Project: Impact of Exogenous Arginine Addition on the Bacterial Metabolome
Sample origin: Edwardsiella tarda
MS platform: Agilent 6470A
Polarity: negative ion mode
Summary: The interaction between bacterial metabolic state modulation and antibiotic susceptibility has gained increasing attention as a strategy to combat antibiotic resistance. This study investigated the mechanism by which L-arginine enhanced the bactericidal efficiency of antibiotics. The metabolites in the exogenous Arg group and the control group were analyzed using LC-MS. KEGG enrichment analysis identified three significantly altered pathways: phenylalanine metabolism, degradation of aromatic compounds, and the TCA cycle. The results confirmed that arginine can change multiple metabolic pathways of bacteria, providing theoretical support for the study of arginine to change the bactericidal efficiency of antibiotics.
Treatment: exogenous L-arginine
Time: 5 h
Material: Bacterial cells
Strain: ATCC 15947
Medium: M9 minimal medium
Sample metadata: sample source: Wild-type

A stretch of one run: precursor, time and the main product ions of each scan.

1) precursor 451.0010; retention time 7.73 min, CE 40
large (> 15 %): 283.264 | small (≤ 15 %): 78.958	110.975	110.984	116.869	167.011	185.021	253.217	283.230	283.299

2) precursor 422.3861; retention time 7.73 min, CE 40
large (> 15 %): 225.186 | small (≤ 15 %): 78.958	140.011	214.048	220.208	225.132	226.189

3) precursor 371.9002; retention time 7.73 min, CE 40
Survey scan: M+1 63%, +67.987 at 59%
large (> 15 %): 218.002 | small (≤ 15 %): 103.919	174.955	330.839	368.418

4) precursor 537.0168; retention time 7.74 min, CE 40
large (> 15 %): 112.984	152.995	217.969	218.011	218.097	224.815	248.961	352.985	420.999

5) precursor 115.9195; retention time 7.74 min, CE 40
large (> 15 %): 99.925	115.920 | small (≤ 15 %): 100.925

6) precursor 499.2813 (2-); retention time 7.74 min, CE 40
large (> 15 %): 78.958	129.377	152.995	157.540	158.978	180.696	221.442	222.149	226.965	227.201	253.218	255.233	267.232	290.987	291.407	409.358	432.629	499.282	570.622	707.617

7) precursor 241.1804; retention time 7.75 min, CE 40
large (> 15 %): 59.013	104.953	110.975	154.992	220.984	224.805	241.180 | small (≤ 15 %): 71.084	106.947	112.984	148.122	152.995	192.142	192.989	198.067

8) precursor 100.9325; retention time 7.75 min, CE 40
large (> 15 %): 100.932 | small (≤ 15 %): 57.033	67.924	83.929	86.000

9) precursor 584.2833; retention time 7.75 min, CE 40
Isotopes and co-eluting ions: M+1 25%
large (> 15 %): 78.958	152.995	219.039	225.185	422.230	584.283 | small (≤ 15 %): 126.846	146.960	174.956	175.959	196.037	226.188	242.941	253.216	468.142

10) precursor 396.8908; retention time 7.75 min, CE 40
large (> 15 %): 78.958	90.932	102.932	115.920	146.923	192.928	199.169	228.204	356.980 | small (≤ 15 %): 100.933	152.996	200.174	336.991	353.670	376.986

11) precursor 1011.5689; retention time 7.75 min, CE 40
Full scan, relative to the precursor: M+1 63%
large (> 15 %): 78.958	152.995	253.217	267.232	546.282	560.298	1011.572 | small (≤ 15 %): 96.968	150.979	218.022	220.747	220.773	242.088	327.034	710.084

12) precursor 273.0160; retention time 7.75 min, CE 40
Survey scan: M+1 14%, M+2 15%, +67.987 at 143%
large (> 15 %): 87.055	92.994	116.995	166.993	169.008	204.989	232.985	252.991

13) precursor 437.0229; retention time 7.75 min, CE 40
large (> 15 %): 164.926	174.955	219.760	267.232	268.237	269.212	269.240	376.986 | small (≤ 15 %): 78.958	146.960	152.995	225.186	232.913	348.198

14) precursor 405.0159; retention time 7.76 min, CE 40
large (> 15 %): 109.010	141.850	200.880	240.989	260.994	364.987	384.989

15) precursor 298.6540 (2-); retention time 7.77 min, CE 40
large (> 15 %): 78.958	79.956	94.924	152.995	194.987	220.292	238.993	250.993	267.233	278.988 | small (≤ 15 %): 51.037	51.434	52.308	57.657	61.709	71.893	98.954	103.919	113.877	141.657	190.992	220.340	224.792	224.815	259.001	537.432

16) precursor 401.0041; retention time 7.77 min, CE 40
large (> 15 %): 112.985	177.978	183.085	312.990	340.984	351.983	355.182	361.002	380.992

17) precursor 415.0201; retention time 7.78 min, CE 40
large (> 15 %): 148.955	196.129	218.822	218.864	224.805	224.827	250.995	278.989	285.003	354.993	394.992

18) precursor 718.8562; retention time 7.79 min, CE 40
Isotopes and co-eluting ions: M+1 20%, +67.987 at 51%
large (> 15 %): 146.960	174.955	217.806	242.944	310.930	378.919 | small (≤ 15 %): 78.958	195.845	219.977	498.274	586.729	630.262

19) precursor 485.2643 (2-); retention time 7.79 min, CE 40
large (> 15 %): 78.958	152.994	218.648	218.675	227.202	253.217 | small (≤ 15 %): 83.318	206.500	239.760	280.920	299.607	312.997	351.963	464.992	681.123

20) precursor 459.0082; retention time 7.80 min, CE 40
large (> 15 %): 59.966	74.908	134.013	224.806	224.828	238.063	260.996	439.008

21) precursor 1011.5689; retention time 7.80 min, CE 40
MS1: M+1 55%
large (> 15 %): 78.958	152.995	219.099	253.217	267.233	546.282	560.296	1011.572 | small (≤ 15 %): 96.968	140.011	331.991	547.286	668.987

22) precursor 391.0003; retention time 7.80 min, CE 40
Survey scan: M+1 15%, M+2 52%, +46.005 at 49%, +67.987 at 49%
large (> 15 %): 78.958	219.126	266.986	302.986	330.982	350.988	370.995 | small (≤ 15 %): 218.082	257.779	263.227	266.803	314.990

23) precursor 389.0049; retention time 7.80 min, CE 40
large (> 15 %): 218.181	348.993 | small (≤ 15 %): 116.928	120.077	121.857	169.803	284.281	300.991	328.984	368.990

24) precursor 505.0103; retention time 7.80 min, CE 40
large (> 15 %): 78.958	152.995	164.927	219.170	219.197	253.217	267.233 | small (≤ 15 %): 146.960	164.151	174.955	268.237	296.822	300.904

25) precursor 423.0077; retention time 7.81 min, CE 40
large (> 15 %): 225.186	226.189 | small (≤ 15 %): 78.958	140.011	152.995	196.037	214.048	221.047	254.221	255.232

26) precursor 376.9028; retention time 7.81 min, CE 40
large (> 15 %): 104.953	112.984	119.898	204.989	276.990	288.989	290.987	336.993	357.007

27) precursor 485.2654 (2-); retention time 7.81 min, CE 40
large (> 15 %): 78.958	152.995	219.747	219.774	227.202	253.217	563.311 | small (≤ 15 %): 102.955	153.026	166.981	409.281

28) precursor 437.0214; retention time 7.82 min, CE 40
large (> 15 %): 164.926	267.234	268.236	269.212 | small (≤ 15 %): 78.958	110.984	125.864	136.931	174.955	224.807	234.123	256.287	269.239	272.997	346.919	376.985	417.010

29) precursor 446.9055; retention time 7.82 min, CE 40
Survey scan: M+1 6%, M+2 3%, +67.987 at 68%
large (> 15 %): 146.960	174.955	242.943 | small (≤ 15 %): 59.087	118.965	144.162	219.747	219.773	236.752	310.930	340.273	426.993

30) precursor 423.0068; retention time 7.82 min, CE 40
large (> 15 %): 78.958	225.186	226.189 | small (≤ 15 %): 140.011	152.995	196.037	214.048	225.238	254.221	255.232

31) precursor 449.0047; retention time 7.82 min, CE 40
large (> 15 %): 69.054	100.008	152.995	260.706	281.215	281.249	301.257	319.988

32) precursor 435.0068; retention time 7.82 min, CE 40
large (> 15 %): 267.233 | small (≤ 15 %): 78.958	110.984	167.011	172.852	181.795	185.021	199.170	220.007	220.032	220.104	267.198	367.190	394.991	435.000

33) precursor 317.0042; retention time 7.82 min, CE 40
large (> 15 %): 112.985 | small (≤ 15 %): 113.008	113.988	180.972	219.962	248.960

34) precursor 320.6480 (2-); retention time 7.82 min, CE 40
large (> 15 %): 116.927	152.995	217.875	252.989 | small (≤ 15 %): 58.514	74.584	92.440	109.364	174.954	254.986	260.543	260.997	280.983	300.992	302.297	359.082	522.159	602.285

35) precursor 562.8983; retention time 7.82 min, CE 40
large (> 15 %): 78.958	112.985	116.927	152.995	154.973	167.063	220.265	222.281	222.961	290.950	297.246	338.985	388.149	444.342	494.286	501.021 | small (≤ 15 %): 69.957

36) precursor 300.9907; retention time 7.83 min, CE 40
large (> 15 %): 78.958	96.968	136.931	164.926	240.988	280.986	300.993 | small (≤ 15 %): 90.932	116.994	132.987	146.960	156.989	166.992	186.210	189.987	197.002	216.989	252.989	260.997	271.069

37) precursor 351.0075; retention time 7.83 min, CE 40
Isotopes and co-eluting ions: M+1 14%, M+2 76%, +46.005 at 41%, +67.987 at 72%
large (> 15 %): 71.948	77.011	202.991	221.170	221.191	247.000	290.986	330.990	348.750

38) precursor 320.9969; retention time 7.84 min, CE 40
large (> 15 %): 78.957	116.927	152.995	174.955	206.898	219.957	224.812	240.989	252.989	300.990 | small (≤ 15 %): 58.060	117.928	165.823	181.095	254.986	267.234	278.026

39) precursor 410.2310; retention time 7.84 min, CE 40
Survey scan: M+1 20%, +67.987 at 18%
large (> 15 %): 213.185	410.231 | small (≤ 15 %): 60.057	78.958	118.883	206.897	213.162	214.190	234.293	240.088	266.326	274.885	343.005	374.973

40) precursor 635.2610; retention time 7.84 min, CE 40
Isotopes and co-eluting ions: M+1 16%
large (> 15 %): 78.958	152.995	171.006	218.141	635.262 | small (≤ 15 %): 69.882	74.042	80.948	97.007	111.036	114.144	158.978	246.127	307.871	407.219
